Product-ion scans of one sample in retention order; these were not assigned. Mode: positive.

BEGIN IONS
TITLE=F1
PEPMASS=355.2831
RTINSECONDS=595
355.2796 100
336.2461 4
331.3015 5
325.1919 4
313.9933 3
313.2929 5
303.2135 5
265.2475 5
264.2420 5
263.2416 7
246.2318 7
245.2206 9
232.1262 4
226.1834 3
225.8902 4
224.0356 3
215.0192 3
211.1684 4
194.0132 5
184.0718 4
180.0982 4
180.0028 3
179.0394 4
174.9903 3
167.1423 5
165.1617 10
165.0025 5
153.1683 4
148.9652 4
145.1039 5
142.9992 5
141.0459 4
138.9773 6
123.0626 6
114.0785 3
93.0690 4
END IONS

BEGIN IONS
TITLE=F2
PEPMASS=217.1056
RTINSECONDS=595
217.1062 100
211.0581 3
206.1187 6
198.9737 4
197.1189 7
189.0145 2
180.1046 3
174.9561 5
173.1072 3
169.9478 3
151.9458 5
140.0066 6
136.9660 3
135.1159 4
133.9306 11
130.9986 10
END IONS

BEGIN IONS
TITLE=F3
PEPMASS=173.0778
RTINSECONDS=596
173.0778 100
153.9584 6
149.9525 9
142.9538 7
137.9511 8
133.9313 14
131.0623 6
130.0687 9
117.0725 5
116.9731 4
END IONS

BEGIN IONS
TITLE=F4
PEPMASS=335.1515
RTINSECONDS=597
333.1522 52
333.1068 23
319.2593 26
281.0847 32
279.0849 63
244.0535 20
238.0562 21
232.0922 20
227.2035 35
225.0401 100
223.0219 20
219.0322 22
213.0378 38
209.0400 23
207.0546 25
203.0392 25
200.9969 22
197.0651 33
194.9977 21
193.0518 24
191.0067 22
189.0038 69
185.0077 63
180.9968 25
179.0087 21
178.9807 21
174.9881 25
174.9459 20
173.0908 27
172.9897 26
166.9924 36
162.0578 25
153.0224 20
143.0877 26
140.9975 22
134.9968 22
END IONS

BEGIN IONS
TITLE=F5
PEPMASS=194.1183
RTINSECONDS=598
194.1194 100
188.0188 12
157.9521 8
152.0733 12
149.0260 13
146.0981 5
135.0468 48
135.0258 13
133.0846 8
130.9809 6
86.0958 7
END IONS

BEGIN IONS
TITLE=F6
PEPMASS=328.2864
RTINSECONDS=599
328.2838 26
326.3695 5
311.2997 6
310.2643 5
296.8592 7
287.3148 5
286.8739 5
286.3058 7
285.2246 5
285.1762 5
280.9533 4
264.8988 5
263.8901 4
260.0400 4
250.8293 5
249.0603 5
249.0241 5
245.8786 4
240.2330 4
239.2376 5
235.8968 5
230.8802 6
222.8749 4
220.9042 5
210.9146 5
208.1501 7
194.9107 5
190.8751 4
168.1394 8
165.1634 4
160.0074 4
141.8991 8
139.1021 6
115.9628 5
113.0950 5
90.0542 100
END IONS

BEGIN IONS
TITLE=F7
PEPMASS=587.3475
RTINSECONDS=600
587.3524 100
585.1428 1
584.3170 1
570.3380 1
554.2162 1
537.0914 1
529.7563 1
513.8173 1
506.3630 3
479.0775 1
463.2612 1
460.3058 1
458.2868 2
457.2918 3
449.7798 1
447.7484 1
444.7679 1
434.6929 2
416.2713 1
397.1703 1
335.1897 1
334.1669 2
301.1267 2
274.1037 1
269.1390 1
267.1310 1
215.0199 1
213.0920 1
184.0722 2
181.0481 1
179.0689 1
177.1262 1
174.0546 2
162.0211 1
129.0637 1
102.0581 1
END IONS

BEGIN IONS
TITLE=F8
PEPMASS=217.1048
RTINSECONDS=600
217.1071 100
209.9875 4
206.0412 4
192.9611 4
191.9693 4
191.1183 4
174.9518 5
173.0748 5
152.9740 5
140.0109 4
133.9308 4
115.9618 4
92.9031 4
END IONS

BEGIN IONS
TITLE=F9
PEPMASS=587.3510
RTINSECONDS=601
587.3501 100
585.3618 6
585.3115 9
545.7161 9
540.8469 6
537.0366 8
526.2096 7
526.0291 8
506.3642 8
504.3530 6
478.3309 8
441.1686 8
430.1907 9
425.8121 6
420.2821 6
409.3433 7
402.7556 7
384.0821 6
376.7493 7
369.2036 10
367.2336 10
367.1870 8
364.0604 6
355.9597 6
334.1738 7
325.2340 6
323.1673 6
310.8427 6
258.8899 6
256.9875 8
246.0165 6
216.9969 7
207.0988 11
201.1267 10
184.0725 10
136.9322 6
END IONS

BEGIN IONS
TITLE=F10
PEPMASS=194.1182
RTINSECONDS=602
194.1190 100
187.9864 5
179.0011 6
152.1187 5
151.9371 5
140.9491 5
135.0987 9
135.0450 31
128.9970 8
END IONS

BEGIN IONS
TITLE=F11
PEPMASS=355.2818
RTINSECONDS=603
355.2798 100
353.7410 9
332.6723 10
332.1065 5
331.3040 7
330.2398 5
316.2368 13
314.3008 4
313.2001 10
312.9478 4
281.0533 10
270.9792 6
266.2448 6
254.1327 6
252.9176 5
234.9706 8
232.9187 6
229.0016 10
226.9221 3
221.0401 6
210.1469 6
182.9121 6
176.9061 6
161.1061 8
144.0824 5
107.0512 7
100.0742 7
83.0858 9
END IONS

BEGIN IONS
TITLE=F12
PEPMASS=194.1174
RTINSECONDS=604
194.1194 100
166.0594 6
157.1265 8
153.1047 8
152.0043 10
151.9407 5
136.0853 6
135.9100 11
135.0464 13
133.0832 5
132.8908 7
111.0046 7
96.9951 7
86.0808 6
84.0445 5
END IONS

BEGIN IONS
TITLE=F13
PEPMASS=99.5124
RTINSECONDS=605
97.9996 32
97.0111 19
96.0075 55
93.0014 52
92.9480 45
88.0048 100
END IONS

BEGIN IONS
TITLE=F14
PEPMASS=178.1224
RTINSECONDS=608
178.1239 100
155.9756 4
150.1040 4
137.9666 4
137.0805 6
136.9553 4
136.0861 5
135.9270 16
133.0737 5
126.9700 7
119.0480 26
END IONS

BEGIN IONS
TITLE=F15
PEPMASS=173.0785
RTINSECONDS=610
173.0770 100
157.0635 11
156.9729 7
149.9591 9
149.9350 9
145.9606 16
133.9237 13
132.9733 10
132.9186 12
129.0648 8
86.0940 8
END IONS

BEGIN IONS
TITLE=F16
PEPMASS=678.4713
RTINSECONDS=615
678.4741 66
676.4849 2
641.8187 1
631.6578 1
614.3461 2
515.4009 2
510.7066 1
495.3546 1
492.4076 2
436.7842 1
425.1407 1
417.2699 2
395.3095 1
373.2205 1
367.1964 3
358.7097 1
353.2685 32
351.3001 2
351.2189 7
350.2703 4
349.2386 5
331.2120 1
280.1115 2
274.1694 2
249.0975 2
220.0381 2
217.0827 2
215.0639 1
204.1789 2
188.1546 2
185.0784 12
184.0728 100
149.0138 3
132.0888 2
124.9963 2
104.1046 2
END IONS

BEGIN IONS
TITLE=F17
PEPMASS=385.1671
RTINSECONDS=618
385.1672 100
383.1658 58
301.0706 20
281.0334 18
277.0754 39
263.0704 18
259.0404 20
251.0607 27
237.0387 32
231.0673 17
231.0447 31
231.0192 21
229.0218 18
224.0653 19
213.0153 25
211.0268 23
210.9960 21
205.0092 39
203.0326 24
201.0026 18
199.0006 39
193.0117 21
191.0076 26
189.0071 82
186.9866 26
180.9969 21
179.0069 28
176.9980 20
174.9948 24
170.9878 31
169.0182 31
167.0008 24
164.9921 20
163.9889 21
157.0011 20
140.9835 63
END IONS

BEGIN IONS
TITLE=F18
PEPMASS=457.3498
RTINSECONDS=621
457.3497 100
455.3173 2
445.3104 2
437.8195 2
437.2488 1
434.9211 1
428.8002 1
414.9709 2
405.6750 2
398.3781 2
394.7260 2
394.2822 1
392.0095 2
382.0230 2
381.9654 2
339.2124 1
337.6669 2
326.7239 2
321.2164 2
285.2701 2
284.7971 2
270.9241 2
241.0421 1
239.0593 2
228.0384 2
223.0411 2
213.0675 1
193.0015 2
184.0693 1
180.9550 2
163.0724 2
133.9752 1
104.1076 2
93.0724 2
86.0326 2
80.9492 3
END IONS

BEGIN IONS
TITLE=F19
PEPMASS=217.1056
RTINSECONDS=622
217.1063 100
207.1339 8
193.0089 6
192.9673 11
191.9474 4
176.9594 3
175.9185 3
174.9482 10
151.9442 7
151.1465 4
139.0790 4
135.9280 12
135.0937 5
134.8892 4
133.9300 6
86.9769 8
80.9460 4
END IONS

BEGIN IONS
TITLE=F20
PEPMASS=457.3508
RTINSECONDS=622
457.3515 100
455.3170 2
454.5163 2
454.2805 2
452.7091 1
450.7782 1
418.7213 2
413.7424 1
413.2182 1
400.1654 2
397.3116 3
396.9307 1
396.8395 2
357.9452 1
356.1566 1
355.0296 1
340.2251 2
329.0084 1
303.1950 1
277.9529 1
261.1169 1
261.0186 2
256.0516 2
232.1717 2
220.9712 2
217.0223 1
193.9980 2
185.0147 1
154.9396 3
145.9772 1
141.0126 2
138.1394 2
111.1153 2
103.0480 2
96.0878 2
85.0379 2
END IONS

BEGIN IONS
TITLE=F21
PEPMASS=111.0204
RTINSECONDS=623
109.0186 26
106.0171 50
105.9429 23
100.0127 49
99.0111 23
97.9987 23
97.0088 100
88.0031 37
86.9974 27
79.9968 21
78.9996 27
END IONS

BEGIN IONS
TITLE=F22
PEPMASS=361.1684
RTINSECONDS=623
361.1645 100
359.1665 28
277.0763 14
267.0622 29
265.0726 26
263.0575 32
251.0534 23
239.0330 16
229.0384 23
227.0147 10
226.0503 12
225.0376 18
223.0273 41
219.0646 21
217.0226 17
211.0259 36
210.9915 13
205.0448 13
205.0156 10
203.0209 19
199.0020 13
197.0291 14
193.0215 11
191.0399 21
183.1581 11
180.9770 10
176.9974 17
171.0127 19
169.0089 27
167.0329 13
167.0023 46
165.0019 14
155.0033 12
150.9789 13
142.9790 13
140.9854 29
END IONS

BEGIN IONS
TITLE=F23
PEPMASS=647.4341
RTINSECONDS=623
645.3980 2
532.9901 2
520.2990 2
475.9815 2
460.1837 2
419.0019 2
379.2891 2
379.1401 2
379.0267 2
377.2054 3
365.1981 3
362.2046 4
361.2417 4
361.2071 26
358.7897 2
345.2091 4
344.1955 24
343.1947 100
343.1414 4
341.1916 2
293.2082 2
285.0555 2
251.0921 2
233.1755 2
227.1085 2
215.1139 2
214.1151 2
211.0647 4
207.0320 2
198.0397 3
184.0701 2
173.0632 2
165.0094 2
164.1119 3
162.9094 2
121.1055 2
END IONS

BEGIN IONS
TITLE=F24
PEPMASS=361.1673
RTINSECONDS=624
361.1629 100
359.1685 13
340.1829 12
319.1133 10
283.0970 9
277.0764 14
265.0636 10
255.0820 9
251.0658 11
249.0402 14
243.0629 9
235.0974 14
235.0200 14
225.0416 23
211.0248 10
209.0129 14
206.0266 9
205.0554 10
205.0112 14
203.0133 26
199.0288 10
197.0109 15
189.0066 25
185.0068 9
179.0171 17
176.9930 20
175.9854 10
171.0048 12
165.0246 15
164.9960 34
157.0183 15
154.9958 21
152.9851 10
142.9936 12
132.9932 9
131.0001 13
END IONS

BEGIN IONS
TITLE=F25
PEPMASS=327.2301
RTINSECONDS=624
325.2696 100
325.2272 56
318.0851 33
311.3053 46
308.3336 24
286.2856 14
282.8209 20
280.9298 33
263.8897 25
263.2361 35
261.8994 81
251.9140 29
243.8858 22
233.1529 35
222.8391 33
218.0218 13
196.1355 24
177.1345 22
173.8777 20
171.1218 25
163.1488 34
161.1285 29
95.0839 26
77.0065 36
END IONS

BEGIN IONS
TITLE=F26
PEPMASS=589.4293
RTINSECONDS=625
589.4302 100
587.5490 8
587.3368 5
586.8352 3
586.6742 3
586.3540 3
575.5509 2
506.3607 3
495.8027 3
454.1870 3
451.9318 3
450.8011 3
450.2736 2
448.7388 3
446.7612 3
437.7918 2
437.2810 3
436.7797 5
428.7211 3
417.2286 3
400.2878 3
385.2078 3
371.2038 2
367.1926 4
337.1708 3
293.1423 3
284.8178 3
280.9705 3
221.1813 2
200.1065 3
195.1268 4
184.0731 4
179.0499 5
173.0828 3
147.1186 3
80.0028 3
END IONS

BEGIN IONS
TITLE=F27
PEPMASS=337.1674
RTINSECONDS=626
337.1667 100
335.2715 4
335.1594 20
319.0227 4
283.1522 5
283.1218 5
243.0553 7
239.0500 13
239.0255 5
233.1656 5
225.0470 9
211.0123 6
205.0181 7
204.0443 5
200.9960 8
197.0096 6
194.9863 5
194.0158 8
193.0093 5
189.0057 20
186.8602 5
185.0157 10
184.9820 8
179.0130 5
174.9907 9
171.0307 5
169.0193 6
168.9749 5
167.0334 8
155.9689 5
155.0337 6
155.0021 5
153.0189 4
152.9906 4
143.0036 5
140.9833 8
END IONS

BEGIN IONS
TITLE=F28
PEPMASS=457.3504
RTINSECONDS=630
457.3520 100
455.2668 2
450.0649 1
447.1612 1
445.9083 2
443.3057 1
435.3184 1
427.2666 2
417.7657 2
417.2269 1
413.2151 4
381.2178 1
341.2929 1
340.3055 2
339.2194 1
338.1775 2
337.2003 4
319.1154 2
318.0966 1
300.7574 2
295.7450 1
283.1318 2
278.1441 2
276.2357 1
267.1235 1
239.0406 2
231.0133 1
205.1825 2
205.0116 2
186.0431 1
184.8898 1
174.9530 1
169.0115 1
165.0236 2
98.9211 2
85.0288 1
END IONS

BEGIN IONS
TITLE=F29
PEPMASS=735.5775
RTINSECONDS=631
735.5754 6
733.5463 4
732.6016 4
732.3692 3
731.6141 3
692.8805 3
692.7309 2
689.1922 3
634.4550 3
608.2907 3
593.4197 2
568.7938 3
563.5192 3
545.8372 3
534.4292 2
478.3314 2
433.6655 2
388.1979 3
380.2763 11
379.9056 2
379.2808 100
379.1933 2
344.0186 2
319.0621 3
315.2277 2
311.1910 2
260.1198 2
235.1736 3
233.0640 2
185.0788 2
184.0740 50
177.0350 2
151.0600 3
133.0807 3
123.9400 3
86.0982 3
END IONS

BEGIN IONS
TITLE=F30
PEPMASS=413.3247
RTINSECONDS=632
413.3235 100
411.1738 4
399.2273 3
395.1710 4
383.8240 4
375.2147 3
373.2422 3
369.2132 7
359.2434 2
357.0736 5
354.9485 2
351.2535 4
342.2509 2
339.0940 2
338.2172 3
338.0444 3
337.2100 20
335.1877 3
335.0851 2
324.6709 2
319.1984 4
317.1808 2
305.1991 3
300.8328 2
275.9059 3
257.1147 5
234.9714 3
203.0152 3
185.0760 3
183.1049 5
177.0963 3
175.1342 3
110.9693 3
END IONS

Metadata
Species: Mus musculus
Acquired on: maXis
Run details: health: autism spectrum disorder model
Data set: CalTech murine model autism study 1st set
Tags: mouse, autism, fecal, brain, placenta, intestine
